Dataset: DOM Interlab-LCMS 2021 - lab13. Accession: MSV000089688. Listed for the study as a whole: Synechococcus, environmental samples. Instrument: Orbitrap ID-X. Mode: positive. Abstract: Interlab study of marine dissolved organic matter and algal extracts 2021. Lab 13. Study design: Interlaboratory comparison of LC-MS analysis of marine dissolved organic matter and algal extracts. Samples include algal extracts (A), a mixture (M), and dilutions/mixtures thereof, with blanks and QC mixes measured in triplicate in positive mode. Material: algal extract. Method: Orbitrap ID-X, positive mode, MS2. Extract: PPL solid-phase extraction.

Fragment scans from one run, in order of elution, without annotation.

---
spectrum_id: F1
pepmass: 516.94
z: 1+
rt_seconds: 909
peak_list:
  - [81.15, 9]
  - [83.17, 8]
  - [85.02, 5]
  - [103.90, 4]
  - [109.21, 9]
  - [123.24, 28]
  - [133.23, 9]
  - [173.54, 10]
  - [173.55, 40]
  - [177.07, 5]
  - [187.32, 26]
  - [243.40, 59]
  - [244.21, 5]
  - [244.40, 9]
  - [313.58, 100]
  - [314.59, 24]
  - [327.58, 10]
  - [355.64, 19]
  - [356.64, 6]
  - [363.53, 8]
  - [481.87, 92]
  - [482.87, 53]
  - [516.87, 5]

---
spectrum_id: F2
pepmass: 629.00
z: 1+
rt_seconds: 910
peak_list:
  - [87.13, 1]
  - [89.15, 17]
  - [95.18, 1]
  - [133.22, 16]
  - [134.19, 2]
  - [136.17, 5]
  - [173.54, 10]
  - [177.29, 5]
  - [187.98, 1]
  - [221.36, 1]
  - [248.41, 2]
  - [285.25, 1]
  - [313.58, 2]
  - [327.53, 1]
  - [355.42, 1]
  - [377.48, 1]
  - [404.50, 1]
  - [404.53, 19]
  - [405.53, 5]
  - [415.67, 18]
  - [416.67, 3]
  - [484.38, 1]
  - [516.76, 28]
  - [517.77, 8]
  - [580.54, 1]
  - [588.13, 3]
  - [629.00, 100]
  - [629.12, 5]

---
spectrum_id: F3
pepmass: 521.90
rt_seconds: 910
peak_list:
  - [96.79, 4]
  - [116.82, 4]
  - [121.53, 4]
  - [146.84, 5]
  - [146.85, 4]
  - [146.86, 7]
  - [146.86, 5]
  - [166.68, 5]
  - [173.54, 7]
  - [173.55, 6]
  - [221.63, 4]
  - [229.65, 5]
  - [274.84, 4]
  - [283.54, 5]
  - [404.59, 5]
  - [521.90, 100]

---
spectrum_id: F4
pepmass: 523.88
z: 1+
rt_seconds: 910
peak_list:
  - [81.15, 7]
  - [96.27, 4]
  - [98.87, 4]
  - [101.25, 5]
  - [104.10, 4]
  - [107.48, 4]
  - [124.11, 5]
  - [149.18, 4]
  - [162.04, 4]
  - [173.54, 39]
  - [173.55, 17]
  - [180.94, 5]
  - [211.30, 14]
  - [333.70, 5]
  - [392.81, 5]
  - [429.76, 7]
  - [492.86, 12]
  - [493.86, 5]
  - [523.88, 100]
  - [524.12, 51]

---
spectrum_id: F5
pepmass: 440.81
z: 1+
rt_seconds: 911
peak_list:
  - [81.15, 10]
  - [89.15, 13]
  - [95.18, 13]
  - [97.16, 34]
  - [123.20, 39]
  - [133.22, 9]
  - [141.23, 100]
  - [173.54, 5]
  - [173.55, 20]
  - [177.29, 4]
  - [239.39, 12]
  - [240.39, 6]
  - [405.74, 10]

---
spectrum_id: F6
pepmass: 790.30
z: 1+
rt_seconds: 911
peak_list:
  - [89.15, 3]
  - [133.22, 3]
  - [170.12, 3]
  - [173.54, 15]
  - [173.55, 10]
  - [173.55, 4]
  - [187.65, 3]
  - [214.96, 3]
  - [231.78, 3]
  - [263.82, 4]
  - [311.57, 6]
  - [313.58, 13]
  - [314.59, 3]
  - [317.53, 3]
  - [339.07, 4]
  - [392.14, 4]
  - [478.52, 4]
  - [491.86, 4]
  - [495.78, 16]
  - [506.71, 4]
  - [535.82, 4]
  - [566.80, 3]
  - [593.09, 4]
  - [597.64, 3]
  - [601.58, 3]
  - [749.24, 36]
  - [750.24, 24]
  - [790.30, 100]

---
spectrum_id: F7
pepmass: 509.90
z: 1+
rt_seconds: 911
peak_list:
  - [83.17, 9]
  - [89.15, 9]
  - [95.18, 9]
  - [120.94, 7]
  - [123.17, 14]
  - [133.22, 17]
  - [140.21, 19]
  - [146.86, 9]
  - [165.22, 27]
  - [167.89, 7]
  - [168.23, 13]
  - [173.55, 10]
  - [196.26, 10]
  - [253.51, 17]
  - [254.50, 27]
  - [271.54, 14]
  - [281.57, 8]
  - [282.56, 28]
  - [283.46, 13]
  - [299.60, 11]
  - [429.76, 100]
  - [430.77, 37]
  - [457.79, 18]
  - [474.83, 24]
  - [475.83, 13]
  - [492.86, 79]
  - [493.86, 39]
  - [510.01, 21]

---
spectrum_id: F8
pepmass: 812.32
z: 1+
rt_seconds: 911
peak_list:
  - [97.44, 5]
  - [99.92, 4]
  - [107.54, 5]
  - [123.47, 7]
  - [125.27, 6]
  - [125.82, 6]
  - [132.86, 7]
  - [133.57, 6]
  - [137.60, 9]
  - [143.28, 6]
  - [153.38, 6]
  - [173.54, 100]
  - [173.55, 17]
  - [175.57, 8]
  - [190.62, 9]
  - [201.63, 9]
  - [219.23, 7]
  - [237.23, 7]
  - [257.87, 8]
  - [263.36, 7]
  - [367.63, 9]
  - [373.20, 9]
  - [411.10, 9]
  - [443.19, 10]
  - [497.80, 20]
  - [498.80, 32]
  - [555.08, 9]
  - [783.50, 10]

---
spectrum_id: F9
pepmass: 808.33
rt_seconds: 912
peak_list:
  - [95.18, 3]
  - [121.22, 4]
  - [132.51, 3]
  - [135.46, 3]
  - [141.87, 3]
  - [143.62, 3]
  - [167.78, 4]
  - [173.54, 41]
  - [189.24, 4]
  - [191.33, 4]
  - [201.57, 4]
  - [202.09, 3]
  - [220.86, 3]
  - [227.35, 4]
  - [232.85, 3]
  - [254.33, 4]
  - [313.58, 18]
  - [314.59, 14]
  - [333.54, 6]
  - [334.78, 4]
  - [353.62, 4]
  - [371.61, 4]
  - [424.34, 5]
  - [497.80, 8]
  - [534.07, 4]
  - [593.09, 5]
  - [762.78, 4]
  - [808.32, 100]

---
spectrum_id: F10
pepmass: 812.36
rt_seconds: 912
peak_list:
  - [90.37, 3]
  - [97.12, 3]
  - [113.96, 3]
  - [115.84, 3]
  - [118.69, 3]
  - [121.09, 3]
  - [121.27, 3]
  - [121.30, 3]
  - [128.32, 3]
  - [129.11, 4]
  - [129.39, 3]
  - [142.52, 3]
  - [146.15, 3]
  - [171.62, 4]
  - [173.54, 48]
  - [192.92, 4]
  - [249.71, 4]
  - [279.60, 5]
  - [279.62, 4]
  - [289.12, 4]
  - [302.79, 4]
  - [443.62, 5]
  - [497.80, 26]
  - [498.81, 18]
  - [555.87, 7]
  - [556.87, 5]
  - [779.86, 4]
  - [812.35, 100]

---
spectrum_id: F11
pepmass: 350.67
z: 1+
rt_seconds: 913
peak_list:
  - [63.08, 5]
  - [64.46, 5]
  - [71.16, 8]
  - [77.31, 5]
  - [89.15, 61]
  - [104.48, 5]
  - [110.99, 5]
  - [146.84, 6]
  - [146.85, 8]
  - [151.25, 100]
  - [173.54, 6]
  - [173.55, 12]
  - [189.08, 5]
  - [271.18, 5]
  - [290.73, 5]
  - [325.10, 6]

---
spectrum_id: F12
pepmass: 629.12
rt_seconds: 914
peak_list:
  - [89.15, 18]
  - [95.18, 1]
  - [109.21, 1]
  - [133.22, 15]
  - [134.19, 3]
  - [136.17, 6]
  - [173.54, 4]
  - [173.55, 8]
  - [177.29, 4]
  - [248.41, 3]
  - [313.58, 2]
  - [404.52, 20]
  - [405.53, 5]
  - [415.67, 13]
  - [416.67, 2]
  - [516.76, 30]
  - [517.77, 9]
  - [545.10, 1]
  - [588.13, 2]
  - [628.94, 2]
  - [629.00, 100]
  - [629.12, 6]

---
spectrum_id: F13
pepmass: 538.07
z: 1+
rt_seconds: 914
peak_list:
  - [281.57, 30]
  - [282.56, 100]
  - [283.56, 21]
  - [299.60, 29]
  - [300.61, 7]
  - [538.07, 23]

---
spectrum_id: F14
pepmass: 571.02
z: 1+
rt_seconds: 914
peak_list:
  - [87.13, 5]
  - [89.15, 100]
  - [90.15, 8]
  - [130.22, 5]
  - [133.22, 86]
  - [134.22, 6]
  - [173.54, 17]
  - [177.29, 23]
  - [279.51, 9]
  - [283.46, 5]
  - [327.53, 5]
  - [371.60, 89]
  - [372.60, 29]
  - [571.02, 26]

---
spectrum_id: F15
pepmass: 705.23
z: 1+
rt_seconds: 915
peak_list:
  - [244.47, 10]
  - [266.55, 16]
  - [284.58, 18]
  - [492.97, 8]
  - [495.76, 12]
  - [496.76, 4]
  - [510.99, 100]
  - [512.00, 41]
  - [529.02, 47]
  - [530.03, 24]
  - [551.88, 8]
  - [552.88, 4]
  - [607.99, 7]
  - [664.11, 7]
  - [665.12, 5]
  - [687.20, 5]

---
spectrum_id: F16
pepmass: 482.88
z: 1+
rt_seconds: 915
peak_list:
  - [89.15, 57]
  - [133.22, 47]
  - [173.54, 8]
  - [177.29, 14]
  - [195.32, 5]
  - [239.39, 4]
  - [283.46, 100]
  - [284.46, 14]
  - [465.84, 8]
  - [482.88, 5]

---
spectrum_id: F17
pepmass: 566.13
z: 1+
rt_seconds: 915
peak_list:
  - [281.57, 33]
  - [282.56, 100]
  - [283.56, 22]
  - [299.60, 35]
  - [300.61, 7]
  - [309.63, 32]
  - [310.62, 94]
  - [311.62, 22]
  - [327.66, 30]
  - [328.67, 8]
  - [565.97, 4]
  - [566.13, 61]

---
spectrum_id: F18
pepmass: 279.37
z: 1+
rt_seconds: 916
peak_list:
  - [173.55, 2]
  - [201.25, 12]
  - [219.27, 38]
  - [279.37, 100]
  - [279.49, 2]

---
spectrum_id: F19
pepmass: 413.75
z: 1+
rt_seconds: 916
peak_list:
  - [81.15, 11]
  - [95.18, 15]
  - [97.16, 37]
  - [123.20, 46]
  - [141.23, 100]
  - [173.27, 11]
  - [173.54, 6]
  - [175.29, 7]
  - [191.30, 24]
  - [308.60, 6]
  - [379.70, 9]
  - [395.72, 11]
  - [396.73, 5]
  - [397.73, 7]
  - [413.75, 18]

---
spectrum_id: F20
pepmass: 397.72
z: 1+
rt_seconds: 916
peak_list:
  - [69.75, 7]
  - [78.86, 7]
  - [81.15, 23]
  - [93.75, 7]
  - [95.18, 27]
  - [97.16, 87]
  - [103.52, 8]
  - [103.81, 8]
  - [104.03, 8]
  - [123.20, 100]
  - [132.94, 7]
  - [141.23, 99]
  - [142.26, 11]
  - [148.06, 9]
  - [148.60, 7]
  - [149.17, 36]
  - [156.03, 7]
  - [173.54, 6]
  - [173.55, 35]
  - [175.47, 7]
  - [177.52, 7]
  - [182.03, 7]
  - [208.95, 8]
  - [274.25, 8]
  - [275.03, 8]
  - [397.72, 15]

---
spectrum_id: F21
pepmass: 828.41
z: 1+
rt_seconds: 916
peak_list:
  - [92.04, 2]
  - [92.05, 2]
  - [92.16, 3]
  - [92.16, 3]
  - [96.98, 1]
  - [109.21, 2]
  - [110.57, 1]
  - [112.12, 1]
  - [129.09, 1]
  - [160.12, 1]
  - [166.06, 1]
  - [172.45, 1]
  - [173.54, 11]
  - [184.60, 1]
  - [306.23, 1]
  - [313.59, 6]
  - [314.59, 2]
  - [353.62, 4]
  - [393.65, 1]
  - [495.79, 3]
  - [497.80, 18]
  - [498.81, 5]
  - [571.91, 7]
  - [572.92, 2]
  - [621.90, 2]
  - [792.32, 2]
  - [793.32, 10]
  - [828.41, 100]

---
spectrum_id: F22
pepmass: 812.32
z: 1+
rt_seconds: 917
peak_list:
  - [90.26, 1]
  - [90.26, 2]
  - [90.37, 2]
  - [92.84, 1]
  - [94.48, 1]
  - [95.08, 1]
  - [95.18, 1]
  - [96.88, 1]
  - [121.21, 2]
  - [125.87, 2]
  - [127.80, 2]
  - [132.91, 2]
  - [173.54, 25]
  - [193.25, 3]
  - [224.48, 2]
  - [276.47, 2]
  - [313.58, 6]
  - [337.53, 6]
  - [360.24, 2]
  - [497.80, 19]
  - [498.81, 8]
  - [509.04, 3]
  - [555.82, 3]
  - [556.83, 4]
  - [613.05, 2]
  - [812.33, 100]

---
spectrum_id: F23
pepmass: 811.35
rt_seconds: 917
peak_list:
  - [90.26, 5]
  - [90.26, 7]
  - [105.17, 4]
  - [109.21, 6]
  - [123.24, 4]
  - [127.74, 4]
  - [133.04, 3]
  - [137.24, 4]
  - [146.84, 3]
  - [146.85, 6]
  - [146.86, 4]
  - [156.82, 4]
  - [162.48, 4]
  - [169.79, 4]
  - [173.54, 8]
  - [191.07, 4]
  - [198.52, 4]
  - [285.63, 5]
  - [313.58, 11]
  - [337.53, 8]
  - [351.36, 5]
  - [404.47, 6]
  - [497.80, 51]
  - [498.81, 9]
  - [523.99, 6]
  - [537.98, 8]
  - [555.83, 12]
  - [811.35, 100]

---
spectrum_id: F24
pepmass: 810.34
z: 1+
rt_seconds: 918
peak_list:
  - [90.04, 1]
  - [90.04, 2]
  - [90.15, 1]
  - [113.84, 1]
  - [114.32, 1]
  - [116.31, 1]
  - [120.10, 1]
  - [131.94, 1]
  - [136.38, 2]
  - [139.35, 1]
  - [146.32, 1]
  - [166.46, 2]
  - [171.44, 2]
  - [173.54, 20]
  - [173.90, 1]
  - [182.94, 2]
  - [257.15, 2]
  - [313.58, 4]
  - [335.55, 2]
  - [497.80, 12]
  - [498.80, 4]
  - [553.85, 5]
  - [554.86, 3]
  - [555.38, 2]
  - [566.04, 2]
  - [710.16, 2]
  - [711.16, 3]
  - [810.34, 100]

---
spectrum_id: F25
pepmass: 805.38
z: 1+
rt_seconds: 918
peak_list:
  - [95.18, 8]
  - [133.22, 7]
  - [173.53, 7]
  - [173.54, 34]
  - [173.55, 18]
  - [191.76, 6]
  - [242.25, 6]
  - [259.41, 12]
  - [277.49, 12]
  - [313.58, 100]
  - [314.59, 23]
  - [326.76, 7]
  - [351.60, 20]
  - [369.32, 7]
  - [395.32, 6]
  - [427.59, 7]
  - [467.84, 11]
  - [497.80, 17]
  - [497.88, 12]
  - [572.36, 8]
  - [590.07, 16]
  - [591.07, 8]
  - [594.10, 12]
  - [595.21, 6]
  - [608.10, 23]
  - [609.10, 25]
  - [625.05, 7]
  - [802.56, 7]

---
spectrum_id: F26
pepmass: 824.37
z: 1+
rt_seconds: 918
peak_list:
  - [109.21, 8]
  - [162.79, 6]
  - [173.54, 89]
  - [200.90, 7]
  - [311.57, 25]
  - [313.58, 57]
  - [314.59, 23]
  - [325.60, 13]
  - [349.54, 9]
  - [352.99, 7]
  - [363.16, 8]
  - [375.69, 9]
  - [416.73, 7]
  - [495.78, 9]
  - [497.80, 19]
  - [498.81, 9]
  - [552.02, 9]
  - [564.06, 19]
  - [566.08, 7]
  - [575.40, 7]
  - [595.11, 25]
  - [596.11, 14]
  - [599.85, 8]
  - [627.09, 8]
  - [628.08, 18]
  - [678.31, 10]
  - [713.10, 8]
  - [824.37, 100]

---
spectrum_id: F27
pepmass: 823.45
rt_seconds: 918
peak_list:
  - [91.60, 9]
  - [91.60, 10]
  - [119.28, 6]
  - [123.24, 8]
  - [125.61, 6]
  - [150.83, 7]
  - [156.08, 7]
  - [156.28, 10]
  - [173.54, 100]
  - [174.16, 7]
  - [205.99, 9]
  - [263.50, 11]
  - [311.57, 20]
  - [313.58, 68]
  - [314.59, 15]
  - [337.61, 9]
  - [349.54, 9]
  - [355.64, 16]
  - [495.78, 16]
  - [497.80, 24]
  - [534.51, 9]
  - [567.84, 14]
  - [576.07, 9]
  - [594.10, 47]
  - [595.11, 35]
  - [622.09, 9]
  - [712.09, 19]
  - [770.84, 10]

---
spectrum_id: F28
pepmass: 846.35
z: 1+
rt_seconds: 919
peak_list:
  - [173.54, 15]
  - [313.58, 6]
  - [335.55, 7]
  - [427.62, 4]
  - [497.80, 39]
  - [498.81, 22]
  - [553.85, 11]
  - [670.09, 5]
  - [684.11, 12]
  - [685.12, 11]
  - [696.12, 13]
  - [697.13, 15]
  - [793.32, 6]
  - [810.34, 71]
  - [811.35, 100]
  - [846.36, 76]

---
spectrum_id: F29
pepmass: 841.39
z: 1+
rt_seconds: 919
peak_list:
  - [95.18, 6]
  - [109.21, 5]
  - [133.23, 6]
  - [173.54, 5]
  - [173.55, 10]
  - [241.43, 4]
  - [259.46, 9]
  - [277.49, 6]
  - [313.50, 6]
  - [313.58, 100]
  - [314.59, 31]
  - [367.61, 7]
  - [387.61, 29]
  - [388.62, 11]
  - [497.80, 10]
  - [585.90, 5]
  - [590.07, 17]
  - [591.07, 14]
  - [626.08, 22]
  - [627.08, 20]

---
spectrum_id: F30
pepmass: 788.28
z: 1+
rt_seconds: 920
peak_list:
  - [87.59, 2]
  - [87.70, 2]
  - [95.18, 2]
  - [109.21, 2]
  - [109.35, 1]
  - [128.82, 1]
  - [152.95, 2]
  - [173.54, 28]
  - [261.16, 2]
  - [306.65, 2]
  - [310.75, 3]
  - [311.60, 4]
  - [312.61, 3]
  - [313.49, 11]
  - [313.58, 8]
  - [314.49, 2]
  - [332.31, 2]
  - [339.63, 4]
  - [427.81, 2]
  - [466.96, 2]
  - [469.53, 2]
  - [477.29, 2]
  - [497.80, 14]
  - [498.80, 5]
  - [531.78, 6]
  - [532.78, 2]
  - [592.09, 9]
  - [788.28, 100]
